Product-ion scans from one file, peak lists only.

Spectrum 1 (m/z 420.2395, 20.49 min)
peak,m/z (Th),height [%]
1,124.1075,100
2,169.0852,48
3,187.0960,40
4,201.1059,31
5,217.0884,30
6,220.1128,47
7,227.0858,31
8,232.1104,21
9,237.0773,21
10,255.1287,21
11,277.0954,25
12,292.1385,64
13,333.1401,21
14,346.1642,33
15,349.6850,45
16,351.6703,45
17,362.6891,68
18,384.2125,44

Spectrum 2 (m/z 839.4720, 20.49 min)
peak,m/z (Th),height [%]
1,839.4737,100

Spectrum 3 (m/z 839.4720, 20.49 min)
peak,m/z (Th),height [%]
1,124.1125,68
2,139.0312,33
3,223.1246,27
4,280.1327,41
5,368.2223,23
6,397.1853,22
7,455.2315,30
8,487.2549,100
9,489.2522,43
10,594.2308,34
11,602.3361,32
12,611.3058,33
13,691.3457,23
14,751.4183,23
15,773.5004,31
16,775.4161,35
17,806.4347,23
18,837.4795,36

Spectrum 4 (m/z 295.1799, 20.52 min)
peak,m/z (Th),height [%]
1,295.1795,100

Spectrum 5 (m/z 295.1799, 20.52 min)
peak,m/z (Th),height [%]
1,156.0758,12
2,160.0741,25
3,170.0955,8
4,209.9601,6
5,223.0875,11
6,225.0926,8
7,236.1281,10
8,244.0802,11
9,250.1561,20
10,251.1130,14
11,252.1126,7
12,253.1607,13
13,263.1266,12
14,268.1610,9
15,282.1409,8
16,285.1018,9
17,293.1245,18
18,295.1831,100

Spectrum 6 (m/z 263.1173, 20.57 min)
peak,m/z (Th),height [%]
1,263.1174,100

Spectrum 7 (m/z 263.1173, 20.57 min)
peak,m/z (Th),height [%]
1,117.0652,6
2,168.0719,4
3,175.0394,5
4,191.0748,5
5,205.0754,2
6,206.0829,9
7,217.0919,2
8,218.2606,5
9,219.0947,8
10,219.1670,7
11,220.0972,41
12,220.7770,2
13,221.0953,8
14,233.0661,5
15,235.0857,2
16,235.7377,1
17,248.0902,6
18,263.1153,100

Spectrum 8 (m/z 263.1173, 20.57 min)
peak,m/z (Th),height [%]
1,107.0520,13
2,117.0641,68
3,124.1093,47
4,146.9393,14
5,146.9867,39
6,147.1041,8
7,182.0892,21
8,204.1395,13
9,218.0832,77
10,219.0872,18
11,219.1740,100
12,220.0966,87
13,220.7587,12
14,220.9648,32
15,221.1037,14
16,222.0985,51
17,248.0775,51
18,251.1075,13

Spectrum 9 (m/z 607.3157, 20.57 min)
peak,m/z (Th),height [%]
1,607.3161,100

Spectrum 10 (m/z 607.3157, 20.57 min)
peak,m/z (Th),height [%]
1,124.1139,29
2,133.0660,23
3,137.0596,100
4,138.0645,32
5,175.0782,35
6,184.1113,20
7,192.0864,28
8,195.0992,22
9,199.0709,23
10,219.0771,26
11,247.0677,31
12,248.0873,21
13,251.0996,27
14,263.1175,20
15,279.0858,27
16,407.7365,18
17,446.7220,38
18,554.3196,29

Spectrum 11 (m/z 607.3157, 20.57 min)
peak,m/z (Th),height [%]
1,109.0840,64
2,122.0340,51
3,122.0941,36
4,137.0577,100
5,144.0770,19
6,158.1012,20
7,164.0776,17
8,238.1495,19
9,255.3111,41
10,260.1276,19
11,265.0814,29
12,277.0829,43
13,291.0905,24
14,326.1717,40
15,342.1927,19
16,402.1414,18
17,460.2830,24
18,505.2818,18

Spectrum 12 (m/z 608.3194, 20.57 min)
peak,m/z (Th),height [%]
1,604.3228,3
2,606.3282,3
3,608.3188,100

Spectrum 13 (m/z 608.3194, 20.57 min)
peak,m/z (Th),height [%]
1,123.1011,14
2,133.0716,17
3,137.0566,100
4,174.0529,18
5,176.0833,24
6,185.1144,17
7,187.0849,33
8,191.0881,27
9,209.1034,18
10,219.0762,53
11,221.0916,25
12,235.1088,16
13,252.1080,21
14,261.0943,15
15,279.0956,19
16,313.1344,16
17,320.1404,15
18,324.1631,20

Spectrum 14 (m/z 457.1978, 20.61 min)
peak,m/z (Th),height [%]
1,102.1281,100
2,103.1310,7
3,263.1172,9
4,271.2623,14
5,316.2029,5
6,339.1751,3
7,351.8776,4
8,352.2090,3
9,353.2186,4
10,359.2204,3
11,397.2098,5
12,411.9036,4
13,412.2382,4
14,420.2392,3
15,457.1969,7

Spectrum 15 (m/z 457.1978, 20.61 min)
peak,m/z (Th),height [%]
1,173.0695,39
2,208.0718,43
3,222.1072,55
4,228.0582,44
5,233.1291,56
6,243.0945,51
7,244.1121,96
8,245.1130,70
9,260.0979,37
10,261.1241,39
11,264.0970,58
12,274.1636,34
13,277.1237,36
14,285.1490,35
15,289.0827,100
16,319.1389,37
17,336.1538,35
18,359.7072,37

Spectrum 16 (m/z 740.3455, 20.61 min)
peak,m/z (Th),height [%]
1,740.3454,100

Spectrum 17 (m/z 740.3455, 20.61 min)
peak,m/z (Th),height [%]
1,171.0692,8
2,186.1209,7
3,223.1217,8
4,248.1509,5
5,249.1328,9
6,294.1562,4
7,342.7117,7
8,355.1932,4
9,465.1499,9
10,514.1213,5
11,525.2293,9
12,598.3600,4
13,640.2327,5
14,651.3674,10
15,683.3821,6
16,712.2094,7
17,719.4179,9
18,740.3380,100

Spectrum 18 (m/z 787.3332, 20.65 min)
peak,m/z (Th),height [%]
1,787.3325,100

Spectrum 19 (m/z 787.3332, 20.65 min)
peak,m/z (Th),height [%]
1,158.0955,3
2,170.0978,6
3,208.0776,4
4,218.0883,7
5,258.1297,5
6,269.1322,5
7,281.1242,7
8,309.1583,6
9,421.1969,4
10,546.2589,5
11,572.2513,5
12,645.4111,5
13,646.2448,4
14,668.2207,3
15,741.3131,8
16,755.2835,3
17,769.3194,4
18,787.3340,100

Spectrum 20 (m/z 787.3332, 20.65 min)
peak,m/z (Th),height [%]
1,134.0920,12
2,168.0850,16
3,232.0940,28
4,281.0894,13
5,292.1270,20
6,293.1480,21
7,293.1836,11
8,294.1475,25
9,309.1534,12
10,370.1412,14
11,420.1864,15
12,420.7609,10
13,437.1528,19
14,498.1872,11
15,556.2198,10
16,567.2308,18
17,698.3695,11
18,787.3307,100

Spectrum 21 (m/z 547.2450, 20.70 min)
peak,m/z (Th),height [%]
1,547.2443,100

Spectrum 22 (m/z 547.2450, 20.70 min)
peak,m/z (Th),height [%]
1,124.1130,32
2,125.1199,30
3,137.0595,32
4,158.0900,32
5,168.0755,45
6,177.0638,36
7,178.0611,100
8,198.1056,33
9,200.0794,37
10,209.1044,30
11,252.1546,32
12,260.1082,65
13,291.1509,34
14,297.6767,41
15,351.1432,43
16,470.2006,39
17,474.2896,72
18,491.9883,36

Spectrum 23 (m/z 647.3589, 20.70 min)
peak,m/z (Th),height [%]
1,645.3583,25
2,647.3592,100

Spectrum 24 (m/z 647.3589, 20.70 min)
peak,m/z (Th),height [%]
1,110.0966,26
2,112.0747,75
3,122.0980,71
4,124.1092,49
5,125.1133,44
6,130.0692,49
7,160.0841,100
8,202.0876,43
9,226.1528,31
10,227.1577,27
11,277.1309,51
12,313.1169,25
13,321.1550,35
14,334.1822,31
15,369.2362,38
16,521.7871,30
17,600.2969,30
18,647.3533,38

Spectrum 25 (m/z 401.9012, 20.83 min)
peak,m/z (Th),height [%]
1,401.9001,100

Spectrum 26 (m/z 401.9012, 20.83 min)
peak,m/z (Th),height [%]
1,105.0672,50
2,149.1308,46
3,167.0797,100
4,168.1062,40
5,170.0972,39
6,214.1175,44
7,230.1160,32
8,232.1393,68
9,246.0300,60
10,251.1216,51
11,261.1475,92
12,265.1701,56
13,277.1750,33
14,315.1660,50
15,320.1950,38
16,338.1826,35
17,354.1471,42
18,372.8914,81

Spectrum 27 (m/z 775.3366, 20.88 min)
peak,m/z (Th),height [%]
1,775.3350,100

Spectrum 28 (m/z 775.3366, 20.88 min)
peak,m/z (Th),height [%]
1,108.0492,100
2,157.0706,35
3,158.0573,25
4,173.0645,39
5,192.0886,34
6,202.0857,23
7,214.0845,40
8,218.0805,25
9,229.0816,38
10,238.1462,32
11,249.1057,35
12,301.0970,25
13,361.1486,25
14,369.2175,37
15,395.2266,23
16,435.1886,45
17,528.2582,45
18,729.3381,25

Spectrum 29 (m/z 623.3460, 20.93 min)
peak,m/z (Th),height [%]
1,623.3466,100

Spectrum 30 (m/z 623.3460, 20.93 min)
peak,m/z (Th),height [%]
1,116.0542,24
2,122.0369,15
3,136.1108,44
4,137.0591,100
5,138.0616,23
6,149.0626,23
7,172.0538,13
8,175.0726,22
9,191.0875,27
10,199.0771,22
11,220.0706,26
12,247.0676,23
13,251.1042,57
14,252.1105,19
15,277.0829,13
16,347.1814,19
17,428.2063,13
18,521.2984,20

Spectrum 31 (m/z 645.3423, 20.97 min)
peak,m/z (Th),height [%]
1,640.3443,5
2,641.3439,8
3,642.3473,28
4,643.3456,23
5,645.3422,100

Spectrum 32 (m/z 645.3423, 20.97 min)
peak,m/z (Th),height [%]
1,136.1125,100
2,158.0932,63
3,159.0878,21
4,170.0939,25
5,185.1007,22
6,209.1032,22
7,236.1335,20
8,250.1468,27
9,279.1419,23
10,290.1482,55
11,294.1643,21
12,295.1548,27
13,343.1747,23
14,351.1602,23
15,379.1595,54
16,379.2220,29
17,399.1808,28
18,628.3233,23

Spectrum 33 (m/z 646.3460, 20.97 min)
peak,m/z (Th),height [%]
1,122.1020,32
2,144.0767,100
3,158.0913,84
4,159.0555,83
5,180.1008,27
6,197.1164,49
7,224.1293,55
8,225.1320,33
9,236.1374,27
10,321.1845,67
11,328.1638,38
12,351.1922,35
13,365.2138,42
14,379.1694,39
15,463.2273,29
16,490.2700,32
17,503.2593,35
18,554.6071,41

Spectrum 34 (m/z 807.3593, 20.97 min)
peak,m/z (Th),height [%]
1,807.3589,100

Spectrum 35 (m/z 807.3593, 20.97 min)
peak,m/z (Th),height [%]
1,121.1016,54
2,170.0544,100
3,170.0803,56
4,172.0687,48
5,185.0889,52
6,188.0699,47
7,194.0984,56
8,218.0770,64
9,230.0799,77
10,235.1172,48
11,257.1008,72
12,284.1124,48
13,366.1484,53
14,397.1798,84
15,399.1713,78
16,610.2327,59
17,611.2628,55
18,612.3093,63

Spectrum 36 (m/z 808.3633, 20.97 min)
peak,m/z (Th),height [%]
1,137.0556,69
2,151.0963,72
3,158.0641,33
4,167.0728,97
5,190.0691,35
6,202.0848,54
7,229.0973,100
8,230.1030,25
9,236.1270,27
10,248.1081,28
11,250.1298,27
12,277.0637,38
13,291.1079,55
14,334.1104,34
15,335.2144,25
16,352.1477,27
17,361.3835,25
18,611.2514,34

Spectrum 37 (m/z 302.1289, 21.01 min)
peak,m/z (Th),height [%]
1,102.1284,100
2,103.1313,8
3,271.2625,15
4,295.1801,4
5,302.1284,4

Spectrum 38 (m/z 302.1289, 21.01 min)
peak,m/z (Th),height [%]
1,102.1291,6
2,135.0587,6
3,140.0606,7
4,144.0757,9
5,145.0808,5
6,149.0959,6
7,159.0495,15
8,166.1211,7
9,168.0794,11
10,182.0703,11
11,253.0746,8
12,257.1050,6
13,276.1105,10
14,286.0956,7
15,287.1086,11
16,290.2069,8
17,300.1057,7
18,302.1301,100

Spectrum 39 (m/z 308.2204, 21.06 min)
peak,m/z (Th),height [%]
1,102.1284,100
2,103.1314,8
3,271.2629,15
4,295.1803,7
5,302.1288,4

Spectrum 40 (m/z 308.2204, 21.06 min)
peak,m/z (Th),height [%]
1,122.0589,47
2,144.0817,74
3,146.0571,16
4,147.0976,19
5,150.1231,20
6,160.1128,28
7,164.1049,34
8,167.0652,19
9,178.1243,26
10,179.1251,38
11,196.0969,16
12,251.1136,40
13,262.2202,30
14,272.1307,100
15,290.2011,80
16,291.2133,63
17,294.1404,30
18,308.2212,99

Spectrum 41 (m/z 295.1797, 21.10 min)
peak,m/z (Th),height [%]
1,295.1796,100

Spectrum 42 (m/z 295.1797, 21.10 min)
peak,m/z (Th),height [%]
1,105.0687,16
2,127.0240,18
3,130.0774,24
4,133.0924,11
5,143.0671,12
6,145.0820,20
7,153.0699,11
8,156.0773,14
9,171.0934,17
10,181.0835,13
11,191.0765,19
12,223.0898,16
13,236.1088,17
14,236.1475,20
15,248.0951,11
16,253.1661,12
17,282.1032,18
18,295.1838,100

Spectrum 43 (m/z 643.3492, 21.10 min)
peak,m/z (Th),height [%]
1,641.3461,11
2,643.3478,100

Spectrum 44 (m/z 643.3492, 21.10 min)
peak,m/z (Th),height [%]
1,115.0531,17
2,123.0955,32
3,124.1091,18
4,136.1123,42
5,144.0798,25
6,158.0941,42
7,171.0923,22
8,249.1350,23
9,252.0922,18
10,279.1770,23
11,347.2122,17
12,351.1972,17
13,358.2159,18
14,379.1617,100
15,379.2274,22
16,380.1705,22
17,385.1516,17
18,600.3624,16

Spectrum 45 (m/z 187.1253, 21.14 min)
peak,m/z (Th),height [%]
1,102.1279,100
2,103.1308,7
3,187.1249,3

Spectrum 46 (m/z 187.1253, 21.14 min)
peak,m/z (Th),height [%]
1,103.0542,14
2,115.0485,10
3,117.0519,21
4,129.0677,31
5,129.0961,16
6,130.0618,43
7,131.0791,11
8,132.0773,100
9,140.0504,27
10,140.0979,7
11,142.0613,57
12,144.0745,34
13,147.1488,18
14,158.0815,9
15,159.0895,34
16,169.0772,19
17,170.0589,87
18,170.1839,8

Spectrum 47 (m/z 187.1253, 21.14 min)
peak,m/z (Th),height [%]
1,149.3439,59
2,170.7320,34
3,171.0800,100

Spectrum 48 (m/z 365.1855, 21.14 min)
peak,m/z (Th),height [%]
1,365.1848,100

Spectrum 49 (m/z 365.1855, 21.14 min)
peak,m/z (Th),height [%]
1,129.0611,24
2,130.0602,52
3,144.0775,100
4,147.0680,40
5,148.0734,31
6,195.0959,19
7,197.0996,22
8,212.0951,34
9,236.1063,27
10,250.0924,52
11,259.0855,26
12,259.1201,23
13,291.1777,23
14,303.1089,25
15,317.1687,27
16,334.1526,37
17,342.1849,28
18,365.1852,86

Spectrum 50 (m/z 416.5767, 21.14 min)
peak,m/z (Th),height [%]
1,416.5764,100

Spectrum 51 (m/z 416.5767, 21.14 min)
peak,m/z (Th),height [%]
1,109.0888,65
2,124.1114,45
3,150.1283,56
4,157.0803,46
5,174.0869,37
6,237.1326,33
7,242.1134,47
8,251.1576,70
9,271.1209,37
10,291.0990,45
11,340.8597,100
12,343.7112,44
13,344.8636,39
14,347.1355,46
15,354.1622,43
16,377.2154,57
17,379.2350,52
18,410.2292,66

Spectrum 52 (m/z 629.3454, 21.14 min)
peak,m/z (Th),height [%]
1,629.3463,100

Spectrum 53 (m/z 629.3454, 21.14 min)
peak,m/z (Th),height [%]
1,108.0781,28
2,112.1154,26
3,124.1118,31
4,125.1134,34
5,136.1103,98
6,137.1237,27
7,144.0797,54
8,146.0924,24
9,158.0929,100
10,250.1592,27
11,279.1786,34
12,307.1810,41
13,308.1829,27
14,352.1539,24
15,357.2027,30
16,363.1616,49
17,417.2011,27
18,629.3497,36

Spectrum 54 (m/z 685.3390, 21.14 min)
peak,m/z (Th),height [%]
1,679.3467,14
2,680.3549,12
3,681.3536,78
4,682.3558,41
5,683.3428,19
6,685.3383,100

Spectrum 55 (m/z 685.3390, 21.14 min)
peak,m/z (Th),height [%]
1,107.0717,33
2,125.1149,54
3,141.0598,46
4,173.9924,33
5,186.0913,59
6,207.1010,57
7,210.0768,34
8,236.1347,33
9,246.1179,38
10,263.1500,36
11,276.0936,58
12,291.1739,31
13,347.1774,48
14,348.2782,29
15,349.1884,31
16,563.3448,36
17,598.2614,50
18,653.3120,100

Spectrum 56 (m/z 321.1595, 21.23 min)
peak,m/z (Th),height [%]
1,321.1594,100

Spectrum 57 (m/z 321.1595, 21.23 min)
peak,m/z (Th),height [%]
1,106.0648,11
2,107.0740,8
3,110.0988,7
4,112.0760,13
5,122.0942,8
6,123.0995,8
7,137.1131,7
8,143.0723,7
9,196.0755,7
10,208.1148,12
11,209.1102,10
12,213.0117,8
13,238.1439,9
14,253.1756,10
15,265.1331,7
16,269.1503,7
17,305.1362,7
18,321.1594,100

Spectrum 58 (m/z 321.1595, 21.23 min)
peak,m/z (Th),height [%]
1,108.0821,32
2,110.0925,22
3,137.0751,16
4,146.0549,27
5,165.0737,32
6,168.0766,30
7,182.0850,16
8,194.0914,17
9,195.1028,34
10,223.0847,16
11,263.1452,20
12,265.1360,48
13,269.1655,20
14,278.1044,17
15,293.1608,30
16,306.1677,17
17,313.1806,32
18,321.1578,100

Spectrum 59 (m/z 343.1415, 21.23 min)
peak,m/z (Th),height [%]
1,343.1410,100

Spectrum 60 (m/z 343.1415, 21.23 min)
peak,m/z (Th),height [%]
1,122.0956,25
2,144.0821,28
3,162.0877,32
4,183.1095,46
5,207.1032,24
6,229.1262,40
7,230.0905,25
8,236.1059,59
9,242.0721,26
10,252.1023,29
11,258.0823,31
12,261.1009,80
13,262.1243,33
14,279.0636,24
15,294.1751,79
16,337.2012,47
17,338.1809,40
18,343.1367,100
